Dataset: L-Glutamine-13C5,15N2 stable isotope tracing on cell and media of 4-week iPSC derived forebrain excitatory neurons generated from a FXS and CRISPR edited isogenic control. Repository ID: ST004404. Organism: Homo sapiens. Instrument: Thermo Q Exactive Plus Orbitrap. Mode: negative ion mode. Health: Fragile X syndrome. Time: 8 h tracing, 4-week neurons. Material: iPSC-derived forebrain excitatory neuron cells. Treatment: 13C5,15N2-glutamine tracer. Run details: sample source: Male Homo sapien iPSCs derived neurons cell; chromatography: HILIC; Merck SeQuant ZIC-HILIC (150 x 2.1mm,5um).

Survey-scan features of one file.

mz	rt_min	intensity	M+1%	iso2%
145.015	2.65	1.9e5	-	-
273.111	2.65	1.8e5	-	-
244.120	2.65	1.7e5	-	-
245.116	2.65	1.7e5	-	-
201.041	2.65	1.6e5	-	-
156.031	2.65	1.6e5	-	-
163.025	2.65	1.5e5	-	-
254.116	2.65	1.5e5	-	-
126.055	2.65	1.3e5	-	-
185.070	2.65	1.3e5	-	-
93.019	2.65	1.2e5	-	-
254.080	2.65	1.2e5	-	-
269.080	2.65	1.1e5	-	-
305.127	2.65	1.1e5	-	-
335.138	2.65	1.0e5	-	-
292.132	2.65	1.0e5	-	-
243.064	2.65	9.5e4	-	-
229.109	2.65	9.4e4	-	-
293.116	2.65	9.3e4	-	-
298.106	2.65	9.2e4	-	-
247.095	2.65	9.2e4	-	-
192.066	2.67	8.1e5	-	-
117.020	2.67	7.6e5	-	-
131.061	2.67	2.2e5	-	-
192.041	2.67	1.7e5	-	-
167.045	2.67	1.5e5	-	-
280.132	2.67	1.3e5	-	-
226.092	2.67	1.3e5	-	-
233.104	2.67	1.2e5	-	-
290.116	2.67	1.1e5	-	-
224.058	2.67	1.1e5	-	-
309.122	2.67	1.1e5	-	-
244.095	2.67	9.6e4	-	-
260.079	2.67	9.5e4	-	-
261.111	2.67	9.4e4	-	-
224.069	2.67	9.4e4	-	-
225.078	2.67	8.9e4	-	-
262.095	2.67	8.9e4	-	-
292.096	2.67	8.9e4	-	-
121.028	2.72	3.6e5	-	-
371.060	2.74	3.7e5	26	4
172.991	2.74	1.7e5	-	-
305.024	2.74	9.6e4	-	-
76.987	2.77	6.7e5	-	-
239.105	2.77	5.0e5	-	-
226.073	2.77	4.9e5	-	-
227.105	2.77	4.1e5	-	-
253.084	2.77	3.6e5	-	-
240.089	2.77	3.3e5	-	-
227.068	2.77	2.8e5	-	-
222.078	2.77	2.6e5	-	-
278.116	2.77	2.5e5	-	-
176.065	2.77	2.0e5	-	-
242.068	2.77	2.0e5	-	-
232.119	2.77	1.7e5	-	-
173.057	2.77	1.5e5	-	-
260.116	2.77	1.5e5	-	-
270.100	2.77	1.5e5	-	-
256.121	2.77	1.3e5	-	-
160.087	2.77	1.3e5	-	-
130.050	2.77	1.3e5	-	-
241.073	2.77	1.2e5	-	-
258.111	2.77	1.1e5	-	-
205.109	2.77	1.1e5	-	-
96.019	2.77	1.1e5	-	-
140.034	2.77	1.1e5	-	-
112.998	2.77	1.1e5	-	-
293.127	2.77	1.0e5	-	-
279.112	2.77	1.0e5	-	-
300.122	2.77	9.8e4	-	-
228.100	2.77	9.7e4	-	-
185.154	2.77	9.3e4	-	-
224.069	2.77	9.2e4	-	-
262.085	2.77	9.1e4	-	-
243.089	2.77	9.0e4	-	-
223.083	2.77	8.9e4	-	-
299.126	2.77	8.8e4	-	-
117.020	2.79	8.7e5	-	-
85.003	2.79	1.5e5	-	-
124.059	2.79	1.5e5	-	-
133.015	2.79	1.3e5	-	-
125.054	2.79	1.2e5	-	-
96.032	2.79	1.1e5	-	-
112.003	2.79	1.1e5	-	-
143.082	2.79	1.1e5	-	-
83.032	2.79	1.1e5	-	-
102.055	2.79	1.1e5	-	-
190.081	2.79	1.0e5	-	-
172.957	2.84	1.6e5	-	-
415.095	2.84	1.3e5	27	-
356.077	2.84	1.2e5	-	-
80.010	2.84	1.2e5	-	-
114.018	2.91	6.2e5	-	-
143.035	2.91	3.4e5	-	-
220.084	2.91	1.6e5	-	-
197.058	2.91	1.6e5	-	-
98.948	2.91	1.4e5	-	-
216.052	2.91	1.2e5	-	-
192.088	2.91	1.2e5	-	-
155.045	2.91	1.2e5	-	-
